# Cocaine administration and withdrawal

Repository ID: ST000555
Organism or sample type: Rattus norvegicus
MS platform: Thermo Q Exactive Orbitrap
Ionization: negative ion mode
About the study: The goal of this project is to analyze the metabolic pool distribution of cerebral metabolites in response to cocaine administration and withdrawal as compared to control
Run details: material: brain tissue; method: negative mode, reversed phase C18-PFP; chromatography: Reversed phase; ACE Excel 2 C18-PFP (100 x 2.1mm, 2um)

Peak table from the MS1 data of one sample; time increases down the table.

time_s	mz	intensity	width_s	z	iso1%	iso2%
99	245.1	5.8e3	3	-	-	-
100	158.1	1.5e4	3	1	12	-
100	590.0	9.9e3	2	1	46	-
100	291.2	9.6e3	2	-	-	-
100	436.3	6.9e3	3	-	-	-
100	137.0	1.5e4	3	-	-	-
100	316.1	1.7e4	2	1	33	-
100	619.0	1.7e4	2	1	39	25
100	300.2	7.3e3	4	-	-	-
100	548.8	6.1e3	1	-	-	-
101	933.4	4.3e4	2	1	46	16
101	484.9	3.1e4	1	1	28	-
101	157.1	3.0e4	2	-	-	-
101	164.1	2.1e4	3	-	-	-
101	421.0	2.0e4	2	1	30	9
101	437.2	1.1e4	2	1	36	-
101	544.1	8.8e3	3	1	42	-
101	955.3	8.8e3	2	1	50	-
101	466.2	5.9e3	6	-	-	-
101	475.1	1.5e4	3	1	36	-
101	269.1	9.7e3	2	-	-	-
102	175.1	9.2e3	5	-	-	-
102	461.2	7.7e3	2	1	35	-
102	266.1	6.9e3	2	-	-	-
102	250.1	3.4e4	2	-	-	-
102	400.2	2.7e4	2	-	-	-
102	259.1	2.6e4	2	1	16	-
102	227.1	1.8e4	2	-	-	-
102	635.3	1.2e4	2	1	44	-
102	395.1	8.4e3	2	1	32	-
102	129.1	5.9e3	3	-	-	-
103	160.0	2.9e4	2	-	-	-
103	629.0	7.5e3	2	-	-	-
103	488.2	6.9e3	5	-	-	-
103	412.1	6.1e3	2	-	-	-
103	683.9	1.4e4	2	-	-	-
103	738.9	1.2e4	2	1	67	-
103	761.1	8.0e3	2	1	45	-
103	229.1	7.6e3	2	-	-	-
103	554.1	6.8e3	2	-	-	-
103	467.1	6.3e3	2	-	-	-
104	194.1	1.6e4	2	1	20	-
104	274.1	1.1e4	2	-	-	-
104	331.1	1.0e4	3	-	-	-
104	244.1	7.3e3	3	-	-	-
104	626.9	5.9e3	3	-	-	-
104	257.2	3.0e4	2	-	-	-
104	256.2	1.5e4	4	-	-	-
104	125.0	1.4e4	2	-	-	-
104	854.2	1.3e4	2	1	52	-
104	281.2	9.1e3	3	-	-	-
104	263.1	7.1e3	4	-	-	-
105	258.2	2.8e4	2	-	-	-
105	454.2	5.8e3	4	-	-	-
105	410.2	2.7e4	2	1	19	-
105	400.2	2.3e4	2	1	33	-
105	549.3	9.1e3	2	-	-	-
105	221.1	6.6e3	2	-	-	-
106	362.2	3.2e4	2	1	24	-
106	383.2	2.4e4	2	1	31	12
106	469.2	7.1e3	2	1	38	-
106	279.0	5.3e4	2	1	24	-
106	562.2	9.8e3	2	1	43	-
106	131.1	9.5e3	2	-	-	-
106	208.1	5.0e4	2	1	13	-
107	426.2	4.4e4	2	1	23	10
107	267.1	4.0e4	2	1	22	-
107	313.1	3.5e4	2	-	-	-
107	541.9	1.7e4	3	1	37	-
107	148.1	6.7e3	2	-	-	-
107	187.2	6.7e3	3	-	-	-
107	782.2	6.5e3	6	-	-	-
107	257.1	2.4e4	2	-	-	-
107	544.0	9.4e3	2	-	-	-
107	510.0	6.7e3	3	-	-	-
108	545.0	2.9e4	2	1	23	-
108	977.0	2.2e4	2	1	74	-
108	684.2	1.6e4	2	1	42	25
108	458.3	1.5e4	2	-	-	-
108	738.8	1.4e4	2	-	-	-
108	661.1	6.7e3	11	-	-	-
108	200.2	6.4e3	2	-	-	-
109	130.1	3.3e4	2	-	-	-
109	661.9	2.7e4	3	1	35	16
109	609.2	2.4e4	3	1	23	-
109	922.1	1.4e4	2	1	49	-
109	550.9	1.0e4	2	-	-	-
109	607.2	3.7e4	2	1	42	-
109	190.1	2.6e4	2	1	11	-
109	522.1	1.0e4	2	1	41	-
109	705.1	1.0e4	2	1	35	-
109	390.1	9.2e3	3	1	33	-
109	593.4	8.8e3	2	1	40	-
109	916.3	8.1e3	2	1	35	-
109	814.8	7.5e3	2	1	45	-
109	924.2	7.4e3	3	1	50	-
110	281.1	4.6e4	2	1	12	-
110	395.1	2.1e4	2	1	26	-
110	712.2	8.0e3	5	-	-	-
110	419.2	9.5e3	3	1	33	-
110	712.0	6.9e3	4	-	-	-
111	243.1	4.3e4	2	1	13	-
111	153.1	1.2e4	2	1	17	-
111	758.9	7.4e3	4	-	-	-
111	276.2	6.0e3	2	-	-	-
111	759.2	1.5e4	3	-	-	-
111	443.2	1.2e4	2	1	38	14
111	187.1	6.1e3	3	-	-	-
112	436.2	2.7e4	3	1	17	-
112	454.2	1.9e4	3	1	26	-
112	593.1	1.0e4	3	1	48	-
112	341.1	6.0e3	2	-	-	-
112	270.1	9.9e3	2	-	-	-
112	386.2	6.6e3	2	-	-	-
112	368.2	5.8e3	2	-	-	-
113	352.0	2.0e4	2	1	22	14
113	309.0	7.7e3	2	-	-	-
113	304.2	6.2e3	2	-	-	-
113	374.2	6.0e3	4	-	-	-
113	272.2	1.0e4	2	-	-	-
113	541.9	9.8e3	2	-	-	-
114	452.2	8.6e3	2	-	-	-
114	775.2	6.9e3	5	-	-	-
114	499.2	2.2e4	2	1	29	13
114	356.0	1.4e4	2	1	33	-
114	241.1	9.5e3	2	-	-	-
114	125.0	7.4e3	4	-	-	-
114	453.3	3.9e4	2	-	-	-
114	331.2	1.4e4	2	-	-	-
115	551.3	1.1e4	3	-	-	-
115	526.3	1.0e4	4	1	45	-
115	332.2	9.1e3	2	1	37	-
115	230.1	9.1e3	3	-	-	-
115	239.1	7.6e3	2	-	-	-
115	220.1	4.1e4	2	1	17	-
115	218.1	4.0e4	1	1	16	-
115	215.1	1.9e4	2	-	-	-
115	596.3	1.0e4	2	-	-	-
115	315.2	7.0e3	3	-	-	-
115	318.2	6.6e3	3	-	-	-
115	858.6	6.3e3	2	1	40	-
115	793.2	6.0e3	2	1	52	-
116	715.3	3.2e4	2	1	40	-
116	345.1	2.7e4	2	1	18	11
116	540.4	2.3e4	2	-	-	-
116	541.5	2.1e4	2	1	38	-
116	187.2	1.9e4	2	-	-	-
116	385.2	1.7e4	2	-	-	-
116	231.2	1.4e4	2	-	-	-
116	386.3	1.1e4	2	-	-	-
116	154.1	1.1e4	2	-	-	-
116	617.3	8.3e3	2	-	-	-
116	344.2	8.1e3	2	-	-	-
116	560.3	8.0e3	2	1	55	-
116	618.3	7.7e3	3	-	-	-
116	413.1	7.6e3	2	-	-	-
116	714.1	7.6e3	6	-	-	-
116	465.2	7.2e3	2	-	-	-
116	744.0	7.2e3	3	-	-	-
116	619.4	6.8e3	3	-	-	-
116	928.2	6.2e3	5	-	-	-
116	912.1	5.8e3	4	-	-	-
116	549.2	5.4e4	2	1	33	-
116	245.1	2.3e4	2	1	23	-
116	240.1	1.3e4	2	-	-	-
116	572.2	9.4e3	1	-	-	-
116	367.3	9.3e3	3	-	-	-
116	714.4	8.8e3	3	-	-	-
116	170.2	8.5e3	3	-	-	-
116	539.3	7.8e3	3	-	-	-
116	192.1	7.5e3	3	-	-	-
116	917.1	6.9e3	3	1	89	-
116	298.3	6.2e3	2	-	-	-
116	477.2	6.2e3	3	-	-	-
117	326.1	9.0e3	3	-	-	-
117	563.3	8.8e3	2	-	-	-
117	377.2	8.3e3	3	1	33	-
117	375.1	7.4e3	2	-	-	-
117	532.4	7.3e3	2	-	-	-
117	909.1	6.7e3	3	1	70	-
117	564.3	5.9e3	3	1	53	-
117	337.2	5.8e3	4	-	-	-
117	369.2	5.1e4	3	1	23	16
117	293.1	2.1e4	2	1	24	-
117	692.3	9.7e3	2	-	-	-
117	524.2	9.4e3	3	-	-	-
117	691.2	8.5e3	3	-	-	-
117	314.1	7.7e3	4	-	-	-
117	417.2	7.6e3	3	-	-	-
117	308.2	7.2e3	3	-	-	-
117	605.2	7.0e3	2	-	-	-
117	210.1	6.4e3	3	-	-	-
117	738.2	6.3e3	4	1	57	-
117	683.1	4.5e4	2	1	67	13
117	516.3	4.3e4	2	1	38	-
117	329.0	4.1e4	2	-	-	-
117	147.1	2.1e4	2	-	-	-
117	322.2	1.7e4	3	1	22	-
117	518.3	1.6e4	1	1	26	-
117	438.3	1.3e4	2	-	-	-
